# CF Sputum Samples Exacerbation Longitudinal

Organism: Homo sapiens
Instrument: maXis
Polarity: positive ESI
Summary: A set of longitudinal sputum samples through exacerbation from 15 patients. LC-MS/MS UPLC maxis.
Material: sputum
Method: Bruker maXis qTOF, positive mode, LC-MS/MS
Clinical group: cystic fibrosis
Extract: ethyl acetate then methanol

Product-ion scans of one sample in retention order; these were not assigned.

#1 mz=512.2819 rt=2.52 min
strong (>30%): 456.7206 512.2817
medium (5-30%): 155.0832 233.0914 244.1288 301.0901 366.2263 380.1316 385.7006 388.8260 413.2348 414.2422 421.0996 424.9720 434.7801 439.1733 457.2328 460.9194 462.1550 465.2492 466.6970 467.7098 468.0609 468.1685 470.7688 477.3683 481.1806 486.9341 492.2713 494.7605 501.3116 504.7786 505.2624 506.2431 509.1534 510.3171

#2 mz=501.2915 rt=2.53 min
strong (>30%): 341.1870 501.2900
medium (5-30%): 112.0859 127.0876 147.0766 155.0826 195.1145 197.1067 244.1293 252.1362 324.1689 332.6746 333.1809 341.2170 349.1868 374.7152 377.2110 381.2094 409.7018 412.8581 424.7405 425.2422 425.7465 430.2324 437.2609 441.2068 451.8761 456.7185 468.2056 471.2073 475.6961 479.2723 492.7731 493.7878 498.2289 498.5693

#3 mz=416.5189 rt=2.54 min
strong (>30%): 138.0556 376.8637
medium (5-30%): 101.0715 113.0708 124.0859 127.0901 156.0654 166.0907 186.0768 234.0556 244.1209 261.0886 268.1624 283.8931 311.0582 312.0804 321.0210 338.9276 341.1568 342.8203 343.6603 348.1471 349.1653 356.6689 356.7404 358.1137 359.1728 380.7139 380.7993 381.1567 383.6747 384.8348 390.1811 394.6992 406.1954 414.2649

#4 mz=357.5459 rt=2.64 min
strong (>30%): 127.0879 129.1034 155.0833 162.1132 195.1158 244.1321 254.1647
medium (5-30%): 110.0717 128.0916 138.0546 147.0750 152.1166 167.1235 172.1140 176.1108 186.1257 194.1331 200.0814 210.1745 237.1366 245.1156 255.1691 258.1593 260.1280 266.1553 274.8105 283.1808 284.1849 292.1437 300.1239 304.1541 313.1281 319.6710 321.6703 322.2202 346.1470

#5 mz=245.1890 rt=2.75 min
strong (>30%): 95.0611 95.0863 97.9921 102.0934 105.9961 110.0711 110.1003 112.0973 113.0348 123.1175 128.1108 129.1060 130.0689 134.9785 136.0767 141.0217 145.0585 147.0645 152.0121 153.0715 156.0380 165.0803 168.0908 172.0383 173.0108 176.0501 176.1241 178.1344 190.0658 195.0811 198.9359 203.9951 207.1511 234.0495 236.9478 239.9411

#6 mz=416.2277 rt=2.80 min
strong (>30%): 127.0888 155.0816
medium (5-30%): 126.0556 129.1028 167.1215 169.0650 171.0799 186.0899 186.1261 195.1181 199.0679 201.1145 216.0983 226.1564 229.1581 244.1285 245.1171 252.1533 254.1474 277.1533 289.1754 331.1663 339.7137 340.1723 341.3626 348.8902 349.1945 354.2375 378.1669 380.2332 380.6712 380.7411 383.1903 388.8417 395.2213 398.2453

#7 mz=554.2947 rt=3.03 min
strong (>30%): 554.2989
medium (5-30%): 110.0732 127.0901 136.0771 155.0836 195.1200 213.1269 226.1373 285.1957 287.1754 295.1708 302.1650 329.1881 334.8270 361.1292 380.8654 394.1835 401.2142 412.2638 418.6650 421.8637 422.1765 422.2235 423.1743 437.8813 444.9897 456.2399 471.1834 475.2574 496.7768 498.5065 505.7687 518.5868 536.2330 551.3295 552.2786

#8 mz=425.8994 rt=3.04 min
strong (>30%): 114.0634 132.1072 137.0885 160.0965 171.1259 215.1369 217.0837 259.0922 267.1126 267.2083 269.8565 272.1958 285.1216 299.8964 301.2110 321.1173 324.1702 330.0264 342.1389 349.6601 361.1179 362.6853 365.0770 366.2035 374.9884 375.1619 381.2330 393.7193 398.2618 399.2383 399.2819 403.1380 404.1616 417.1550 423.9019 424.1516

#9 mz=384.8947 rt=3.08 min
strong (>30%): 116.0735 117.0770 120.0818 127.0856 129.1038 136.0796 141.0974 156.1002 158.0933 169.0417 182.0847 187.1059 215.1401 226.1642 233.1320 266.1496 274.1695 277.0572 290.1929 293.1514 306.1809 316.2127 324.2049 328.0805 338.2056 338.7130 339.2090 348.1620 349.0798 361.9276 364.7425 368.2012
medium (5-30%): 130.0966 203.1234 294.0421 317.8730

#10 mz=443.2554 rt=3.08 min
strong (>30%): 136.0776 173.1294 187.1092 202.0856 229.1563
medium (5-30%): 98.0610 120.0852 129.1010 137.0831 143.0505 164.1177 170.0618 183.1536 185.0570 188.1216 203.0856 203.1319 240.0953 255.1002 266.1358 267.1196 279.1780 284.1222 288.9927 298.1241 316.1190 324.8119 326.7301 327.1727 332.1681 334.8124 335.0492 347.9503 390.8654 394.1972 427.2685

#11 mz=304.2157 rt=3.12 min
strong (>30%): 100.0776 102.0965 103.0540 112.0868 120.0786 143.1172 152.0023 174.1519 186.1509 194.1593 201.7699 212.9277 215.9007 221.0965 238.1704 244.9169 245.9104 250.0459 256.1948 256.9376 257.1099 258.9105 259.9707 261.0918 263.9103 264.0797 265.7691 277.9225 281.9114 287.1147 293.1214 297.2004 298.0760 301.2421 302.2031 304.2113

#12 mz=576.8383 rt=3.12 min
strong (>30%): 155.0807 338.2073 381.2131 386.7292 435.2560 435.7655 439.2276 464.7643 472.7746 497.7265 541.2959 555.7919 575.3290
medium (5-30%): 127.0864 185.1103 187.0678 251.1055 259.1306 268.0483 299.0974 301.1108 323.1927 372.7411 390.2125 436.2088 464.3068 475.1943 478.2761 484.2840 485.5342 489.9294 519.8081 566.7446 574.6559 574.7513 575.2142

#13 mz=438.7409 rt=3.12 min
strong (>30%): 116.0699 126.0579 127.0564 127.0846 195.1127 212.1079 214.1235 217.1426 235.1236 238.1410 245.1337 249.1152 269.1475 282.0685 284.6884 288.0529 307.6767 318.1428 323.1632 335.1731 337.1581 342.1924 357.1832 369.1992 376.4041 379.1932 382.6774 382.8293 395.1817 398.7703 402.1875 407.7705 422.2300 425.1772 426.8490 437.2261

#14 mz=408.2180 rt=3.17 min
strong (>30%): 159.0939 188.0739 226.1203 298.6717 332.1457
medium (5-30%): 100.0398 113.0751 132.1037 146.0622 171.1160 189.0766 238.1134 243.1432 247.1078 282.7575 283.1620 299.1352 310.8406 312.9304 327.2339 327.8823 328.3473 338.9145 347.1378 348.1880 350.7327 353.1310 362.8672 363.1864 367.2030 371.0639 372.1957 383.3708 386.8702

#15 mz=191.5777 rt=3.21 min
strong (>30%): 106.0670 114.0375 116.0500 118.0652 121.0112 134.9445 145.0780 146.0607 160.0452 161.0472 162.0373 173.0709
medium (5-30%): 85.0568 91.0541 101.9699 103.0540 105.0557 107.0272 107.0503 107.0628 114.9493 115.0262 117.0568 118.0391 120.0424 123.0174 130.0656 132.0859 136.9627 137.0955 144.0511 156.0444 157.0776 176.0753 178.0862 190.0312

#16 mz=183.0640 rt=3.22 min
strong (>30%): 97.9622 115.9668 124.9749 125.9752 133.9812 142.9863 158.9695 176.9836
medium (5-30%): 96.9370 97.9672 101.9503 113.9663 114.0379 116.9350 118.0685 120.9818 121.0120 125.0299 127.9711 129.0518 134.9471 135.0224 136.9370 136.9541 137.9684 138.9535 139.9931 140.9569 141.9568 143.9830 146.0646 152.9546 160.9538 164.9423 170.9671 173.0736

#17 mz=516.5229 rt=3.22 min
strong (>30%): 128.0972 145.0609 146.0631 150.0530 159.0933 159.1109 188.0709 189.0802 200.1054 201.1258 205.0995 224.1515 229.1581 248.1424 279.1747 338.6983 354.1595 360.1843 361.8747 366.0937 378.9956 382.1754 384.3065 384.9623 395.1817 407.1157 432.0456 439.2109 441.9847 455.7578 459.2887 461.5135 477.2008 506.1804 511.9460 512.9281

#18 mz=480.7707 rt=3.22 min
strong (>30%): 120.0802 126.0534 157.1323 169.1344 228.1710 279.1365 292.1826 293.1753 335.1476 361.1859 376.1944 391.1554 391.2482 396.6509 407.2330 414.1895 418.1888 441.4451 458.2486 473.2550 478.2347 479.1065
medium (5-30%): 136.0760 185.1266 201.1399 281.1401 291.8926 293.2066 325.1492 363.2379 366.6835 418.6569 429.8765 440.7011 445.0569 445.2097

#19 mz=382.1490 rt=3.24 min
strong (>30%): 106.0663 110.0724 114.0391 120.0817 123.0445 129.1060 147.0452 154.1198 160.0468 171.0642 173.0723 178.0883 184.0720 187.0552 190.0309 195.1228 200.0374 201.0690 206.0840 208.1221 209.1099 214.0843 216.0670 219.0440 228.0718 231.0607 244.0876 253.0952 257.1295 259.0695 284.1324 287.0877 287.3474 302.1408 313.2050 331.2196

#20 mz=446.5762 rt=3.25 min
strong (>30%): 120.0816 201.1236 227.1556 233.1347 276.1810 279.1388 280.1399 289.6793 299.0590 338.1988 368.2091 384.1374 395.0749 413.0935
medium (5-30%): 114.1038 229.1219 255.0398 265.8210 295.0839 314.2253 335.1439 340.1393 340.2237 344.1703 347.7388 353.0671 368.4425 380.7100 385.1419 396.2688 397.3806 405.8718 424.0985 444.8512

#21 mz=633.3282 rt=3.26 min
strong (>30%): 173.1260 183.1498 188.0727 205.0993 495.5829 566.3199
medium (5-30%): 129.1038 160.0939 187.0841 189.0741 198.0835 211.1490 212.1449 238.1533 280.1632 306.1009 315.1679 480.2512 495.2467 495.9138 496.2446 504.7933 523.9120 527.9344 545.0808 549.2333 555.9634 556.2996 562.7812 582.4587 591.8091 605.3011 617.3270 622.3314 627.3134 633.3236

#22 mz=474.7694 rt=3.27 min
strong (>30%): 279.1367 460.2584
medium (5-30%): 120.0797 157.1345 173.1274 183.1512 187.0732 188.0681 195.1180 201.1253 211.1489 231.1017 245.1874 260.1183 274.1781 292.1647 294.0489 338.7057 350.8893 351.9152 357.2179 363.2104 364.2077 371.2019 376.6976 379.9027 389.2225 391.0858 416.7330 418.1114 432.2591 439.7391 452.9090 457.2582 460.2061 461.2658

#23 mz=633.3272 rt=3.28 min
strong (>30%): 120.0860 129.1128 159.0964 162.0869 187.1494 205.0995 361.1292 413.2342 415.2416 430.2108 440.9895 474.7542 485.9305 495.2490 495.6064 495.9097 504.4803 508.7448 511.7928 515.0939 516.5403 525.2613 525.4620 527.2473 527.5986 527.9614 528.2760 555.2759 565.9657 579.7336 601.2927 605.0024 605.8545 612.2985 630.3066 630.4304

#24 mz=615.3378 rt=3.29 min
strong (>30%): 147.0767 187.1126 234.1108 427.2978 430.2359
medium (5-30%): 130.0522 159.0932 173.1310 197.1323 201.1242 213.1600 217.0868 235.1142 284.1559 288.1597 327.6589 382.7047 387.2099 431.2391 440.2397 449.2519 449.7523 469.8409 498.7793 505.5806 508.7807 511.2977 515.2925 515.7802 533.3105 542.8064 572.2634 606.3213 610.3655 613.4006 615.3327

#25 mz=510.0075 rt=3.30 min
strong (>30%): 118.0851 129.0993 148.0388 191.0768 197.1267 202.1319 215.1446 230.0745 244.1800 258.1608 283.1760 299.1834 316.1226 386.7527 390.7906 390.8853 392.1885 395.8455 399.0526 406.7022 413.1412 424.2748 428.7920 432.9064 445.7794 456.7204 457.2054 460.5435 462.1983 466.4477 478.1687 484.3259 494.3002 503.5733 506.5790 508.2063

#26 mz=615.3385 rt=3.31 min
strong (>30%): 147.0764 234.1118 430.2231
medium (5-30%): 129.1060 143.0878 159.0936 173.1307 201.1278 216.1071 218.0906 229.1579 244.1346 279.1115 322.0810 350.1217 377.7065 387.2120 388.6886 427.3012 429.9590 431.7478 440.2372 449.2518 449.7502 479.0221 507.3273 515.7750 524.6639 525.8955 549.9155 555.3275 562.4932 592.8263 600.2927 613.4177 615.3336

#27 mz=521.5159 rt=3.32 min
strong (>30%): 147.0814 166.0868 185.1320 188.0763 201.1258 215.1340 227.1500 229.1551 244.1009 249.1624 271.1298 309.2007 315.0902 326.6797 344.0891 403.1979 412.4659 424.8448 426.8385 430.1860 442.4925 451.4999 454.7066 457.8098 458.1804 463.1139 464.0309 474.8106 479.7759 480.4824 481.6828 495.7659 498.4988 499.2417 507.5113 515.3469

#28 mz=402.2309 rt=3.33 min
strong (>30%): 120.0812 143.1205 152.0194 159.0657 161.0725 171.1181 173.1300 174.1319 199.1810 227.1748 257.1577 299.9309 317.9298 322.1381 323.1748 323.9123 337.1983 342.1556 343.9451 350.9154
medium (5-30%): 200.1840 201.1255 213.1752 214.1002 227.0390 246.1369 260.1376 284.9034 300.9023 313.1044 320.8784 321.8925 345.2271 355.2097 379.1777 382.6891

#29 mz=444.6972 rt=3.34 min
strong (>30%): 132.1046 136.0772 187.1442 229.1581 341.1826
medium (5-30%): 98.0551 101.0715 116.0723 138.0993 201.1227 228.1078 233.1695 261.1583 265.1757 300.0653 311.6798 318.6577 318.8460 330.9091 333.1721 341.1090 356.6652 357.1465 358.7693 361.8709 374.1735 378.8329 381.1839 384.2109 389.2172 392.6735 393.8970 397.8568 419.2272 425.9449 441.6835

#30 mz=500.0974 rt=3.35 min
strong (>30%): 113.0284 124.0242 126.0135 139.0336 152.0174 167.0305 184.0455 195.0231 199.0552 227.0519
medium (5-30%): 107.0624 109.0732 112.0234 121.0823 135.0512 142.0109 142.0307 149.0402 150.0554 153.0695 182.0292 200.0547 229.0487 241.0431 257.0378 273.0687 275.0633 276.0421 293.0358 368.1026 379.8872 390.8654 397.1068 398.2578 440.2143 456.7119

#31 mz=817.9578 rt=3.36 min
strong (>30%): 268.1559 274.1036 276.1370 296.1926 329.1665 341.1458 354.1963 434.2118 458.2656 487.8041 571.2926 585.5945 591.2041 616.2495 636.7724 636.8176 637.2697 640.2272 645.6066 647.7575 657.2283 674.0388 675.3518 677.8522 694.1727 697.3224 699.2893 711.3984 715.3106 737.7328 748.3604 754.7165 771.9432 797.8075 817.9581
medium (5-30%): 644.0208

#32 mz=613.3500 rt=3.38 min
strong (>30%): 127.0901 138.0549 154.0457 157.0964 167.0820 187.1003 187.1146 187.1467 256.1502 274.1003 283.1425 315.2103 326.1573 388.2375 424.4962 436.9240 451.7281 471.2094 527.7638 534.7869 557.2943 559.6741 589.0479 604.8409 609.7158 613.3528
medium (5-30%): 102.0543 169.0957 182.0874 213.1664 300.2032 351.1615 427.2973 478.1948 489.7489 571.2450

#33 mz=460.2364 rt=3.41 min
strong (>30%): 102.0604 118.0901 132.1014 143.1211 158.0482 163.9979 187.1440 208.1290 209.1063 234.1223 252.0293 266.1131 287.1720 304.6853 312.1930 321.1744 323.2357 333.1902 336.1466 354.0428 359.8784 366.9961 369.4402 374.7418 391.6764 395.6883 396.0170 396.1714 400.1784 409.1840 409.6884 449.2059 449.6943 454.2399 457.2291 457.8184

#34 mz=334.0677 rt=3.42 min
strong (>30%): 97.0311 108.0529 127.0474 134.0252 143.1163 158.9936 228.0477 239.0988 244.0805 245.1124 259.8937 261.0307 267.9115 272.1516 272.8924 276.8951 292.9094 299.9123 303.0576 306.9162 308.9138 310.9135 312.9178 313.9066 314.0807 314.9171
medium (5-30%): 185.0210 187.1440 223.0890 245.0547 251.0098 252.0356 272.0941 273.9026 286.8854 296.0556

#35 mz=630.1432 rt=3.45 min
strong (>30%): 129.0561 303.0518 331.1019 334.0627 465.1061 476.0811 477.0871
medium (5-30%): 143.1187 147.0638 175.1008 316.6819 325.0291 347.0599 351.0981 360.2108 419.1905 445.7542 458.2486 477.2205 485.3939 486.9649 487.9755 494.8004 500.5900 507.1615 508.2512 513.7262 517.2054 517.4951 550.2604 557.1221 559.1987 575.2285 576.1931 590.9525 628.3234

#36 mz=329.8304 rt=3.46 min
strong (>30%): 113.0682 120.0815 143.1198 177.1133 243.8753 247.0745 248.1017 252.9496 253.8525 263.9100 274.1185 282.0175 288.1528 290.9041 294.9198 299.8999 307.1418 308.1272 319.1482 322.1508 324.7043
medium (5-30%): 171.1207 201.9678 212.9050 233.1674 252.0862 260.9165 272.8924 275.8461 297.1318 304.1367

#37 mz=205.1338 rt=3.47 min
strong (>30%): 97.9980 102.9591 118.9025 120.9534 124.9742 128.9568 134.9438 138.0946 143.0068 164.9474 169.9460 176.8988 178.9083 178.9509 191.9413 194.9143 200.9537
medium (5-30%): 130.9738

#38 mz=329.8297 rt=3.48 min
strong (>30%): 120.0833 143.0949 143.1190 201.0084 205.1328 228.8917 232.1040 236.0450 254.8872 255.2178 265.1076 274.0918 283.0808 290.1272 291.0534 291.8994 296.9535 297.1216 299.9074 309.0852 316.9405 322.1559 323.6723
medium (5-30%): 225.9039 226.9551 275.1623 288.1597 295.7441 302.1512 304.9911 317.9333

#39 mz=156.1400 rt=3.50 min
strong (>30%): 88.9542 97.9576 97.9921 115.9673 116.9320 116.9724 117.9323 118.9611 124.9728 133.9810 134.9428 134.9854 138.9555 143.9962 149.9555 152.9533 153.9543
medium (5-30%): 142.9830
weak (<5%): 90.8629

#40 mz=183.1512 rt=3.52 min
strong (>30%): 97.9584 101.9507 106.9649 120.9413 122.9505 124.9753 125.9774 133.0203 133.9769 134.9406 134.9785 138.9543 139.0294 140.9632 142.9858 146.9776 154.8990 155.9858 156.9642 158.9577 158.9954 163.9648 164.9602 168.9693 174.9744 176.9778
medium (5-30%): 97.9694 97.9921 99.9681 107.0046 112.9608 116.9315 119.0175 126.8546 131.9505 158.9753
